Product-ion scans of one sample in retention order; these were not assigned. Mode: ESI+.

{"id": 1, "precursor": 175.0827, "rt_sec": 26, "mz_array": [68.052, 70.065, 72.936], "intensity_array": [11, 100, 18]}

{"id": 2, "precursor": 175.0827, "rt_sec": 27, "mz_array": [55.935, 68.052, 70.065, 71.926, 72.936, 73.941, 77.039], "intensity_array": [6, 12, 100, 17, 49, 4, 5]}

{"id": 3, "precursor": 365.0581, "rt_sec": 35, "mz_array": [87.003, 97.026, 99.001, 103.000, 111.000, 114.993, 117.011, 129.016, 133.007, 139.002, 141.016, 153.023, 171.016, 194.968], "intensity_array": [41, 50, 100, 92, 81, 87, 57, 36, 36, 32, 31, 32, 40, 51]}

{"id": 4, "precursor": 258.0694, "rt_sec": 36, "mz_array": [62.961, 70.068, 71.072, 80.974, 86.097, 98.985, 125.000], "intensity_array": [4, 4, 25, 71, 27, 100, 10]}

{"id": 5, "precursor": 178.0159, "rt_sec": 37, "mz_array": [57.931, 58.995, 63.023, 65.039, 70.029, 74.006, 75.029, 77.039, 79.049, 89.034, 91.055, 94.041, 107.046, 120.045], "intensity_array": [13, 7, 9, 54, 8, 14, 6, 100, 9, 5, 56, 7, 24, 13]}

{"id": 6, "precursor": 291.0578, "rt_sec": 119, "mz_array": [58.995, 73.010, 77.037, 80.053, 84.044, 85.011, 97.010, 98.913, 99.021, 130.915, 132.903, 138.951, 150.917, 180.918], "intensity_array": [10, 9, 9, 7, 100, 5, 5, 6, 9, 11, 15, 6, 6, 5]}

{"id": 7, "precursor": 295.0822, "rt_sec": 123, "mz_array": [77.037, 79.054, 84.046, 91.055, 93.071, 103.054, 104.057, 120.081], "intensity_array": [48, 9, 22, 13, 8, 100, 6, 34]}

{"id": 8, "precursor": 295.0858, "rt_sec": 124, "mz_array": [77.039, 79.054, 84.044, 91.053, 93.071, 103.054, 104.059, 120.081], "intensity_array": [50, 8, 24, 14, 6, 100, 5, 39]}

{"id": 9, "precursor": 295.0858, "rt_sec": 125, "mz_array": [77.039, 79.054, 84.044, 91.055, 93.069, 103.054, 104.057, 120.081], "intensity_array": [48, 7, 21, 13, 6, 100, 5, 37]}

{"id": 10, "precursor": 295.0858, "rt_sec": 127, "mz_array": [77.039, 79.054, 84.044, 91.053, 93.071, 103.054, 104.057, 120.081], "intensity_array": [45, 8, 22, 13, 5, 100, 5, 39]}

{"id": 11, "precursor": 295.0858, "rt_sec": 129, "mz_array": [77.039, 79.054, 84.044, 91.053, 93.069, 102.043, 103.054, 104.059, 120.081], "intensity_array": [46, 9, 25, 14, 8, 4, 100, 5, 35]}

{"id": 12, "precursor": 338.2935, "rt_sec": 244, "mz_array": [65.036, 67.055, 69.070, 77.037, 79.053, 81.070, 83.087, 91.053, 93.071, 95.085, 97.068, 100.077, 105.070, 107.095], "intensity_array": [17, 48, 41, 58, 100, 57, 30, 85, 29, 26, 16, 11, 16, 11]}

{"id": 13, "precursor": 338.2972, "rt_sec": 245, "mz_array": [67.053, 69.070, 72.046, 77.036, 79.053, 81.070, 83.083, 86.057, 91.055, 93.069, 95.083, 97.066, 105.066, 107.080], "intensity_array": [38, 35, 12, 65, 100, 45, 31, 16, 60, 51, 27, 13, 12, 13]}

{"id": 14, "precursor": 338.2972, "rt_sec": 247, "mz_array": [65.036, 67.051, 69.068, 77.039, 79.056, 80.049, 81.068, 83.083, 91.053, 93.071, 95.091, 97.064, 107.089, 114.097], "intensity_array": [24, 65, 47, 82, 100, 17, 53, 28, 83, 58, 27, 23, 21, 19]}

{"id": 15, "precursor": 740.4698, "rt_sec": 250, "mz_array": [67.053, 77.037, 79.054, 81.070, 91.053, 93.071, 95.085, 105.070, 107.086, 109.101, 119.085, 121.101, 133.101, 306.281], "intensity_array": [38, 10, 31, 100, 23, 32, 88, 12, 13, 26, 11, 11, 14, 15]}

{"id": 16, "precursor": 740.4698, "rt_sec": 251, "mz_array": [67.053, 79.054, 81.070, 91.053, 93.071, 95.083, 105.070, 107.084, 109.101, 119.088, 121.101, 123.118, 135.117, 306.285], "intensity_array": [41, 29, 100, 22, 34, 71, 12, 16, 26, 13, 11, 10, 10, 14]}

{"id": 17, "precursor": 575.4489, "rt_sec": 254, "mz_array": [65.038, 67.055, 69.072, 77.037, 79.054, 81.070, 83.087, 91.053, 93.071, 95.083, 105.072, 107.086, 109.103, 119.085], "intensity_array": [12, 79, 14, 13, 39, 100, 9, 26, 33, 76, 9, 10, 14, 10]}

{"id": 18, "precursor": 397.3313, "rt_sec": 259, "mz_array": [67.053, 77.037, 79.053, 81.070, 91.053, 93.069, 95.085, 105.068, 107.086, 119.085, 120.081, 131.086, 133.099, 147.116], "intensity_array": [30, 37, 49, 40, 70, 49, 43, 100, 21, 42, 17, 20, 17, 21]}

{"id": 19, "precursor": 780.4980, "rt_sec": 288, "mz_array": [86.097, 125.000, 184.075], "intensity_array": [21, 17, 100]}

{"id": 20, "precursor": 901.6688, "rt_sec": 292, "mz_array": [67.053, 79.054, 81.070, 91.051, 93.069, 95.083, 109.101, 121.101, 123.113, 137.132, 599.508, 600.495, 621.481, 622.486], "intensity_array": [32, 27, 100, 18, 32, 87, 37, 21, 29, 19, 49, 17, 47, 21]}

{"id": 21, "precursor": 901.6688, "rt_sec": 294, "mz_array": [67.053, 79.053, 81.070, 91.055, 93.069, 95.085, 107.084, 109.101, 121.101, 123.115, 599.487, 600.515, 621.491, 622.486], "intensity_array": [37, 38, 90, 21, 33, 100, 21, 39, 31, 30, 45, 20, 52, 20]}

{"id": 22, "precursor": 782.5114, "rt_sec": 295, "mz_array": [86.095, 125.000, 184.072], "intensity_array": [24, 17, 100]}

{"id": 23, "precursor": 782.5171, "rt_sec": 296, "mz_array": [86.095, 125.000, 184.072], "intensity_array": [21, 17, 100]}

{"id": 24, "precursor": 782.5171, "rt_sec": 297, "mz_array": [86.095, 125.000, 184.072], "intensity_array": [21, 16, 100]}

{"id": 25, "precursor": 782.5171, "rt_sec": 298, "mz_array": [86.095, 125.000, 184.072], "intensity_array": [21, 16, 100]}

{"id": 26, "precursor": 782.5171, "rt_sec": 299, "mz_array": [86.095, 125.000, 184.072], "intensity_array": [20, 16, 100]}

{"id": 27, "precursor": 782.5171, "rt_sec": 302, "mz_array": [86.097, 125.000, 184.075], "intensity_array": [22, 15, 100]}

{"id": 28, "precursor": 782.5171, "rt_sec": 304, "mz_array": [86.097, 125.000, 184.075], "intensity_array": [23, 15, 100]}

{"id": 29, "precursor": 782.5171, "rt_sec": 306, "mz_array": [86.097, 125.000, 184.075], "intensity_array": [19, 13, 100]}

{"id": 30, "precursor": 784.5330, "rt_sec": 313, "mz_array": [86.097, 125.000, 184.075], "intensity_array": [22, 13, 100]}

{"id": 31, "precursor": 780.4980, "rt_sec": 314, "mz_array": [67.053, 69.070, 71.072, 81.070, 86.097, 93.069, 95.085, 109.103, 125.000, 146.982, 184.075], "intensity_array": [9, 4, 6, 19, 55, 6, 21, 7, 6, 100, 29]}

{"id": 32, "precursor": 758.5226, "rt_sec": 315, "mz_array": [86.097, 125.000, 184.075], "intensity_array": [24, 19, 100]}

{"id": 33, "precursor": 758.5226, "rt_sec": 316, "mz_array": [86.097, 125.000, 184.075], "intensity_array": [25, 19, 100]}

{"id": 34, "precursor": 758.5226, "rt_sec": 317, "mz_array": [86.097, 125.000, 184.075], "intensity_array": [25, 18, 100]}

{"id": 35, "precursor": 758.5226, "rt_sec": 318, "mz_array": [86.097, 125.000, 184.075], "intensity_array": [25, 18, 100]}

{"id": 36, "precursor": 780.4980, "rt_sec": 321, "mz_array": [67.053, 71.072, 81.070, 83.087, 85.103, 86.097, 93.067, 95.087, 109.101, 123.118, 125.000, 146.982, 184.075, 575.522], "intensity_array": [12, 11, 22, 7, 8, 84, 8, 30, 7, 6, 17, 100, 67, 6]}

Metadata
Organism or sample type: Allium sativum
Instrument: Xevo G2-S QTof
Extract: ethanol (100%)
Latitude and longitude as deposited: 32.88 N, 117.23 W
Material: garlic cloves
Setting: Batanes, authenticated native cultivar
Title: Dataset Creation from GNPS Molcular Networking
